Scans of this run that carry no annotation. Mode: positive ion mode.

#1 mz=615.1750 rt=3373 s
[597.9915,11]
[582.1511,14]
[376.1277,2]
[375.1525,4]
[374.1478,6]
[373.1130,5]
[360.0621,46]
[359.0562,67]
[358.0721,100]
[357.0397,62]
[356.0344,25]
[355.0754,7]
[285.1018,3]
[284.0127,6]
[283.0246,4]
[282.0658,3]
[269.0192,3]
[224.0807,3]
[223.0131,4]
[221.0685,2]

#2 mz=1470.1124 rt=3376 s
[1452.2316,2]
[1411.1415,7]
[918.8549,3]
[917.5607,4]
[821.7871,2]
[820.9197,2]
[750.6806,13]
[749.6614,17]
[748.6440,8]
[736.5834,56]
[735.6469,100]
[734.6216,56]
[722.7496,2]
[720.7163,3]
[719.6816,3]

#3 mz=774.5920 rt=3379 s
[732.4158,2]
[731.5679,100]
[651.5879,8]
[633.5878,18]
[481.2546,4]
[463.2648,2]
[414.2625,7]
[390.3022,6]
[385.2214,3]
[237.0528,9]
[184.0309,93]

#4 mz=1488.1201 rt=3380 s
[1456.1036,3]
[1432.4189,3]
[1429.3671,6]
[1231.9177,3]
[989.9751,2]
[968.8300,3]
[953.8536,4]
[927.7740,2]
[901.8223,18]
[883.9344,2]
[865.4663,2]
[834.6211,3]
[819.7183,5]
[784.7617,13]
[770.7182,100]
[769.6491,3]
[758.6437,6]
[757.0459,12]
[754.7241,4]
[751.7377,4]
[748.8595,3]
[744.6796,11]
[740.6577,7]
[737.6942,3]
[732.6780,9]
[728.5887,3]
[718.5651,37]
[707.0461,3]
[702.6667,4]
[681.8153,7]
[599.6208,2]
[557.6288,3]
[506.5559,4]

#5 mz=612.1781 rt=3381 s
[491.0521,5]
[420.9917,7]
[417.0327,14]
[416.0353,3]
[415.0341,4]
[402.9814,9]
[401.9833,2]
[400.9832,3]
[357.0655,100]
[356.0685,41]
[355.0678,63]
[346.9726,3]
[301.0568,10]
[300.0605,6]
[299.0603,13]
[287.0045,9]
[286.0088,4]
[285.0079,10]
[283.0467,8]
[282.0502,4]
[281.0496,10]
[241.0905,4]
[240.0933,4]
[239.0933,12]
[223.0795,10]
[222.0836,6]
[221.0830,23]
[167.0541,3]
[151.0410,3]
[150.0429,2]
[149.0440,14]

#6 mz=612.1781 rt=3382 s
[595.1386,6]
[579.1480,12]
[373.1359,5]
[372.1707,2]
[371.1531,3]
[357.9788,3]
[357.0968,100]
[356.1183,40]
[355.1125,52]
[283.0805,4]
[282.1295,3]
[281.0664,4]
[223.0659,3]
[221.0768,4]

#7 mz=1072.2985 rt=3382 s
[1038.2351,100]
[897.7162,2]
[800.0994,3]
[577.3949,5]
[504.2439,12]
[503.1991,11]
[446.1384,3]
[430.1562,11]
[429.2595,13]
[415.0368,3]
[372.1493,3]
[371.1345,8]
[356.1682,12]
[355.0963,24]
[342.1089,4]
[341.0955,5]
[282.0707,2]
[281.1312,7]
[267.0735,4]
[265.0271,2]
[249.0148,2]

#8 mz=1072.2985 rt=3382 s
[1037.2040,100]
[1035.7938,5]
[1021.2607,3]
[815.3494,3]
[577.3087,8]
[519.2179,5]
[503.2370,25]
[445.0517,14]
[429.1635,29]
[371.1156,12]
[355.1321,44]
[340.9762,13]
[325.0222,3]
[281.0500,14]
[266.9655,3]
[251.0338,3]

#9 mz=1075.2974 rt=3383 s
[1057.1042,5]
[1040.4039,100]
[1039.7611,28]
[1038.8389,5]
[942.8131,2]
[817.4686,3]
[800.2528,3]
[670.2703,2]
[580.3011,2]
[578.3887,5]
[577.3414,3]
[506.1846,6]
[505.1003,4]
[504.2218,9]
[503.1870,4]
[482.0201,2]
[446.0699,4]
[445.1418,4]
[432.1476,8]
[431.2231,8]
[430.2273,8]
[429.1382,10]
[371.2211,9]
[358.0973,4]
[357.1490,13]
[356.0452,20]
[355.0476,18]
[341.9805,4]
[340.0729,4]
[295.3046,3]
[283.1317,3]
[282.0931,3]
[281.1365,4]
[267.0079,5]
[252.3090,3]
[251.0301,2]

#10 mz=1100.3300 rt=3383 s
[1068.5487,5]
[1038.1968,96]
[1022.4093,3]
[816.3418,3]
[711.5889,4]
[578.9783,4]
[578.1992,11]
[577.2816,9]
[573.7874,4]
[520.2474,6]
[504.1765,46]
[503.2208,33]
[480.4459,3]
[473.1068,3]
[465.2768,3]
[446.1581,19]
[445.1492,30]
[430.0962,59]
[429.1437,78]
[416.2620,4]
[415.0500,11]
[372.1761,14]
[371.0934,19]
[359.1197,3]
[356.1144,63]
[355.0980,100]
[341.9941,8]
[341.0335,22]
[325.0063,10]
[298.1143,3]
[282.0189,29]
[281.0109,44]
[267.0077,11]
[265.0981,6]
[250.8787,6]
[249.0176,3]

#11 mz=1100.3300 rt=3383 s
[1082.4149,3]
[1037.3813,35]
[1036.3352,6]
[1021.2996,6]
[815.2959,5]
[577.1602,7]
[519.2358,9]
[503.1258,57]
[498.4428,6]
[445.1570,23]
[429.9612,3]
[429.0807,69]
[415.0442,3]
[371.0940,33]
[355.0534,100]
[341.0042,27]
[327.0122,2]
[325.0466,6]
[298.9563,2]
[281.0216,38]
[266.9536,17]
[265.0116,3]
[251.0536,3]
[249.0379,2]

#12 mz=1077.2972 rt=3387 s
[1042.3127,100]
[1041.3232,16]
[1039.6818,2]
[1026.4124,4]
[802.3867,2]
[580.3812,4]
[579.1427,2]
[508.1613,2]
[507.2556,3]
[506.2263,8]
[505.1802,5]
[504.4392,6]
[503.0949,2]
[449.1411,3]
[448.1870,7]
[447.1712,5]
[446.2693,3]
[434.2277,3]
[433.1504,4]
[432.2313,11]
[431.1761,12]
[430.1829,5]
[429.1565,6]
[374.1656,4]
[373.1199,4]
[372.1667,3]
[359.0814,2]
[358.1215,9]
[357.0453,12]
[356.1481,11]
[355.1765,10]
[343.9803,4]
[343.1148,4]
[341.1450,3]
[283.1342,9]
[281.1072,3]

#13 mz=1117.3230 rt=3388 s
[1099.0985,18]
[1073.2780,15]
[1068.7858,10]
[1037.1360,10]
[1036.4722,12]
[1017.9889,12]
[970.7704,28]
[955.9857,44]
[954.6888,34]
[938.1493,13]
[884.9604,10]
[847.0471,10]
[834.7516,18]
[809.9109,13]
[794.0837,30]
[792.7607,15]
[790.0083,11]
[765.3958,13]
[740.7544,18]
[672.2604,8]
[651.4761,9]
[642.1656,11]
[631.7656,30]
[630.6595,100]
[615.6721,18]
[614.7770,16]
[612.7668,37]
[600.7936,20]
[569.6344,11]
[497.5560,8]
[489.5907,23]
[488.1759,9]
[479.3088,14]
[389.2466,8]
[376.3510,7]
[271.2523,16]

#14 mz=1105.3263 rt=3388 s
[1042.4510,65]
[1041.7778,12]
[965.8569,8]
[943.6876,7]
[622.7649,12]
[600.5087,9]
[581.1836,12]
[578.3549,14]
[544.3757,10]
[521.1711,9]
[508.1164,7]
[507.2230,9]
[505.1719,49]
[504.2189,15]
[503.2572,16]
[447.2607,13]
[446.4013,8]
[434.2208,8]
[432.1398,29]
[431.2672,32]
[430.2933,24]
[429.0230,8]
[374.1162,11]
[373.2866,17]
[371.2463,15]
[360.1002,7]
[358.1184,56]
[357.0840,100]
[356.1613,29]
[355.1069,40]
[342.0512,11]
[284.1697,16]
[283.0919,25]
[281.9559,20]
[281.1186,13]
[250.9022,8]

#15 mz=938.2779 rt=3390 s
[920.9901,5]
[919.8929,4]
[904.2089,6]
[903.2462,24]
[901.6997,3]
[889.1774,50]
[888.1042,10]
[879.9869,9]
[878.8534,16]
[877.7769,6]
[875.9395,2]
[819.5986,2]
[801.2361,4]
[796.1215,3]
[776.5994,3]
[669.7389,3]
[656.6700,2]
[651.0435,8]
[565.1784,2]
[503.3189,17]
[445.1885,24]
[429.1999,100]
[371.0471,28]
[364.3907,2]
[355.0883,35]
[341.1191,11]
[339.0471,2]
[299.9770,4]
[295.0520,4]
[281.2024,5]
[267.1602,2]
[223.0765,4]
[221.0757,4]

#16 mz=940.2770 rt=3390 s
[922.7615,17]
[907.8298,8]
[906.2573,3]
[905.4342,64]
[903.9392,15]
[891.3584,100]
[883.6709,12]
[851.8066,10]
[780.7832,9]
[742.7896,11]
[688.5541,4]
[669.2401,8]
[652.3405,3]
[634.6124,9]
[594.4703,9]
[520.2411,4]
[504.2342,4]
[446.1176,14]
[445.1656,27]
[430.1817,33]
[429.3477,39]
[372.2342,14]
[371.1603,3]
[358.2740,6]
[357.1440,13]
[356.1815,19]
[355.3353,17]
[352.3877,5]
[343.0361,26]
[341.9712,6]
[341.1183,17]
[281.0737,17]
[262.1357,5]
[250.2717,6]

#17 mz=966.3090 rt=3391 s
[948.7905,6]
[948.0543,4]
[903.3330,21]
[889.2401,33]
[888.1302,7]
[873.2002,4]
[872.5814,2]
[783.4276,2]
[651.1899,13]
[593.1532,3]
[578.4708,2]
[577.2125,4]
[519.2210,12]
[503.1637,18]
[445.2451,13]
[429.0622,100]
[371.1006,25]
[355.0139,70]
[341.0318,27]
[325.0132,3]
[280.9731,15]
[266.9890,8]
[265.1545,3]
[250.8724,3]

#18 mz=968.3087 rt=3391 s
[905.5361,37]
[904.5377,7]
[891.3784,81]
[890.1146,5]
[832.8723,4]
[725.7455,6]
[593.9336,7]
[579.3216,6]
[577.2100,4]
[563.5287,5]
[521.1042,13]
[520.2493,8]
[519.2065,5]
[504.4146,9]
[447.1693,23]
[446.1941,10]
[445.3336,17]
[431.2007,100]
[430.0803,57]
[429.1420,58]
[373.1851,7]
[372.1522,7]
[371.3299,9]
[357.0823,30]
[356.0224,41]
[355.0258,48]
[343.2409,13]
[341.9816,9]
[341.0146,11]
[326.0010,7]
[283.1280,5]
[282.0728,9]
[281.1465,22]
[268.0769,6]
[267.0993,5]
[252.9621,4]

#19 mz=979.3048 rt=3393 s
[962.0231,68]
[960.9258,17]
[947.9482,14]
[946.7979,9]
[943.6974,31]
[932.9281,14]
[852.9095,38]
[847.7572,29]
[835.0884,23]
[828.6150,12]
[805.7865,21]
[796.7587,100]
[793.5297,15]
[769.6273,46]
[710.5607,17]
[705.5283,28]
[700.5156,31]
[697.5437,17]
[693.9358,42]
[641.7190,22]
[640.9480,7]
[640.1382,10]
[628.5565,23]
[627.6823,25]
[618.5981,38]
[615.7043,21]
[611.4640,14]
[593.4294,26]
[582.8236,16]
[560.6886,10]
[550.0179,13]
[440.5149,24]
[384.4116,41]
[353.0211,13]
[342.1849,36]
[324.3268,10]

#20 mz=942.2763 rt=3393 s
[924.9138,28]
[923.8020,12]
[910.8392,19]
[908.0376,10]
[907.4327,100]
[893.3356,53]
[891.5353,13]
[791.8766,11]
[764.0431,14]
[745.6978,9]
[725.6819,7]
[653.2847,23]
[554.5801,13]
[522.3841,10]
[521.5674,7]
[503.1831,10]
[458.2923,13]
[447.2476,10]
[433.0949,40]
[432.1601,24]
[431.2979,36]
[430.2183,39]
[429.0851,40]
[373.0728,13]
[359.2721,15]
[357.2058,28]
[356.2738,34]
[355.2512,16]
[343.1618,11]
[341.0899,13]
[289.1022,18]
[283.1237,8]
[282.0810,11]
[281.0332,8]
[266.0330,9]
[264.2644,9]

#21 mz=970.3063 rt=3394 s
[952.4976,31]
[935.4937,13]
[912.7457,11]
[907.3472,35]
[893.2078,100]
[881.7350,13]
[754.7092,15]
[507.1866,17]
[505.1466,22]
[449.2480,18]
[448.2993,18]
[447.0894,22]
[445.1792,14]
[433.1400,42]
[432.1617,15]
[431.2317,98]
[430.1935,38]
[429.1213,29]
[418.2589,10]
[375.1397,15]
[373.2604,9]
[371.1102,22]
[359.1468,11]
[357.9636,25]
[357.2089,28]
[356.2053,15]
[355.1461,35]
[344.2294,20]
[343.0389,11]
[342.0074,19]
[333.1821,10]
[283.1516,15]
[281.1533,14]
[270.9991,11]
[269.9366,16]
[238.2497,12]

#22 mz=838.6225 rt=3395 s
[778.6571,4]
[756.7286,2]
[653.6368,13]
[185.0349,10]
[184.0603,100]

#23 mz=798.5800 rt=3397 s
[755.5935,13]
[739.5468,5]
[738.5981,5]
[658.2527,5]
[657.6241,100]
[656.6490,16]
[655.6168,7]
[184.9828,7]
[184.0099,35]

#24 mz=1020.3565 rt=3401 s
[1002.8354,100]
[1001.9486,72]
[988.8000,19]
[986.8983,15]
[975.6903,14]
[964.5426,16]
[960.9688,50]
[957.0149,14]
[951.9618,27]
[939.8789,14]
[932.8528,14]
[931.3005,15]
[912.9919,19]
[909.3673,15]
[890.0692,16]
[874.2667,52]
[865.3070,15]
[847.7692,15]
[803.9552,21]
[793.7014,18]
[780.9506,16]
[760.7729,15]
[742.6931,15]
[740.6958,15]
[733.6466,17]
[656.6577,21]
[655.6226,18]
[627.6841,15]
[611.8323,15]
[609.4595,27]
[524.2804,19]
[417.9271,21]
[393.4086,38]
[380.2663,18]
[365.1803,21]
[287.2337,17]

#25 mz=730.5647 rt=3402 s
[589.5510,20]
[394.2954,3]
[393.2939,3]
[392.2812,4]
[391.2789,5]
[390.2772,3]
[367.3095,12]
[366.3062,18]
[365.3020,8]
[341.2935,18]
[340.2911,34]
[339.2836,22]
[338.2753,25]
[337.2718,16]
[266.2825,3]
[184.0721,100]
[111.1159,2]
[97.1008,6]
[95.0850,3]

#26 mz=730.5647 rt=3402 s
[712.6670,22]
[589.6674,100]
[394.3415,17]
[393.3367,27]
[392.3448,36]
[391.3339,32]
[390.3548,22]
[367.3382,4]
[366.3274,13]
[365.3221,18]
[364.2899,10]
[341.3238,5]
[340.3289,7]
[339.3261,8]
[338.3259,6]
[337.3251,4]
[184.0663,6]

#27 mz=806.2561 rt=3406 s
[313.0935,3]
[312.0969,2]
[311.0962,6]
[239.0742,27]
[238.0781,26]
[237.0776,100]
[184.0719,32]
[163.0595,3]

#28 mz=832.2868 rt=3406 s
[773.5031,9]
[772.5075,2]
[649.5115,67]
[648.5568,3]
[627.5295,9]
[355.0664,5]
[341.3015,5]
[237.0776,9]
[221.0824,2]
[184.0721,100]
[149.0428,2]
[146.9810,30]
[124.9983,3]
[119.0845,2]

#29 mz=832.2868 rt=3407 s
[814.7417,5]
[813.7576,5]
[774.6562,4]
[773.5825,100]
[772.6552,18]
[755.2263,17]
[691.5918,3]
[649.5518,16]
[647.5986,6]
[355.0930,6]
[184.0144,8]

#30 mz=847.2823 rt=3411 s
[829.7756,3]
[828.6675,2]
[804.1934,3]
[788.6422,39]
[787.6235,76]
[786.5814,4]
[748.8145,2]
[707.7349,5]
[706.6322,100]
[705.5652,45]
[664.6683,7]
[663.4846,12]
[184.0836,34]

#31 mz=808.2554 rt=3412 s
[625.5080,8]
[603.5312,3]
[313.0947,7]
[312.0988,3]
[311.0966,4]
[241.0705,5]
[240.0749,13]
[239.0741,68]
[238.0781,43]
[237.0775,100]
[223.0630,2]
[185.0766,3]
[184.0719,42]
[163.0591,4]
[146.9807,9]

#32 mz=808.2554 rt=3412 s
[759.2186,100]
[758.3308,10]
[749.5907,10]
[239.0105,7]
[238.0227,5]
[236.9943,8]

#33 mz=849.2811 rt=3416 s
[833.0034,5]
[832.3303,6]
[831.4449,8]
[830.5819,24]
[814.7100,4]
[806.6804,13]
[805.8187,4]
[804.6371,7]
[803.7402,12]
[800.1412,18]
[790.7812,37]
[789.6417,54]
[788.4952,13]
[785.6890,11]
[772.3029,14]
[771.4176,4]
[767.8064,10]
[732.6279,4]
[709.5902,5]
[708.7120,68]
[707.6194,50]
[665.7463,10]
[664.4973,4]
[606.7806,9]
[594.9124,3]
[591.4600,4]
[571.6531,4]
[570.4514,8]
[551.5425,4]
[504.1843,6]
[372.1604,5]
[368.1859,3]
[354.3401,6]
[237.1468,6]
[185.0508,12]
[184.0925,100]

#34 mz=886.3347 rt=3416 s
[831.0551,3]
[796.6854,3]
[703.5589,19]
[702.5519,8]
[681.5739,4]
[441.4068,3]
[344.1956,3]
[321.1647,3]
[306.2358,3]
[293.7395,3]
[232.0720,7]
[184.0720,100]
[146.9807,14]
[145.1360,3]
[107.9035,3]
[100.1117,9]

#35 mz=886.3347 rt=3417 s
[869.6993,3]
[868.8035,26]
[867.8253,21]
[854.8085,3]
[842.7488,2]
[841.6952,3]
[839.9882,3]
[828.8696,4]
[827.6451,100]
[826.6648,50]
[825.7637,19]
[823.5981,2]
[822.6201,2]
[799.6995,5]
[798.7209,3]
[768.7847,2]
[763.6261,2]
[703.6379,23]
[702.6957,4]
[701.7030,10]
[679.6185,2]
[630.3784,3]
[629.3214,2]
[617.4773,2]
[545.4186,2]
[526.3575,3]
[507.4583,5]
[232.0916,6]
[184.0558,4]

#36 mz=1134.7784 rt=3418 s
[1118.0490,3]
[1116.8922,100]
[972.8110,8]
[972.0286,6]
[954.8906,4]
[792.8037,3]
[648.7196,3]
[631.7074,2]
[630.6641,30]
[612.8121,2]
[508.2763,2]
[498.4159,2]
[264.2445,3]

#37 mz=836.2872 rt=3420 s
[818.6586,2]
[817.8014,3]
[792.4863,3]
[778.7206,5]
[777.6302,33]
[776.6436,100]
[775.7087,5]
[759.3896,3]
[653.7724,4]
[652.6362,20]
[651.6862,97]
[650.7736,3]
[184.7910,4]
[184.0499,93]

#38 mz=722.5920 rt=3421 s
[186.0766,11]
[185.0758,25]
[184.0721,100]
[124.9991,3]

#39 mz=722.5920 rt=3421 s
[598.6801,14]
[185.9703,14]
[184.9936,31]
[184.0211,100]

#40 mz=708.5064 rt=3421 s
[663.4496,13]
[607.3876,58]
[551.3252,100]
[495.2633,70]
[439.2012,5]
[186.0764,3]
[185.0758,6]
[184.0721,26]

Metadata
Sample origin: Mus musculus
Instrument: LTQ Orbitrap Velos Pro
Preparation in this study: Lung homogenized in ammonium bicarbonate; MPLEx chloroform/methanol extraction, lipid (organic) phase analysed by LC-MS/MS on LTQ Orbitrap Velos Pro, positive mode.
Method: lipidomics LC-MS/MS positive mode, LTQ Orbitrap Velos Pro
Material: lung
Time: 7 days
Project: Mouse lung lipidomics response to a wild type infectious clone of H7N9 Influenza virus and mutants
